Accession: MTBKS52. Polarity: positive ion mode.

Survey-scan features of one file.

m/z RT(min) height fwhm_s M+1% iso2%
619.586 16.38 3.1e1 10 - -
100.511 16.38 2.8e1 6 - -
677.663 16.38 2.0e1 4 - -
507.277 16.38 1.0e1 6 - -
662.667 16.39 3.8e1 3 - -
644.611 16.39 3.7e1 4 - -
553.541 16.39 2.9e1 8 - -
603.554 16.39 2.8e1 4 - -
182.195 16.39 2.5e1 5 - -
136.026 16.39 2.3e1 5 - -
728.698 16.39 2.0e1 9 - -
754.704 16.39 1.2e1 4 - -
562.534 16.40 4.1e1 5 - -
609.604 16.40 4.0e1 5 - -
642.584 16.40 2.9e1 4 - -
577.554 16.40 2.8e1 7 - -
537.513 16.40 2.6e1 4 - -
243.886 16.40 2.3e1 6 - -
556.591 16.40 1.3e1 5 - -
149.028 16.40 1.2e1 4 - -
493.437 16.40 9.9e0 8 - -
605.579 16.41 3.7e1 3 - -
690.686 16.41 3.5e1 6 - -
607.607 16.41 3.3e1 4 - -
678.690 16.41 3.1e1 5 - -
217.105 16.41 2.6e1 13 - -
583.596 16.41 2.5e1 8 - -
111.096 16.41 2.1e1 17 - -
676.679 16.41 4.6e1 10 - -
588.550 16.41 3.9e1 31 - -
688.667 16.41 2.5e1 5 - -
171.155 16.41 1.9e1 5 - -
511.493 16.41 1.9e1 6 - -
112.017 16.42 4.5e1 10 - -
621.612 16.42 4.2e1 5 - -
664.669 16.42 3.7e1 5 - -
596.622 16.42 3.6e1 3 - -
674.669 16.42 2.4e1 4 - -
525.527 16.42 2.1e1 6 - -
111.521 16.42 1.8e1 6 - -
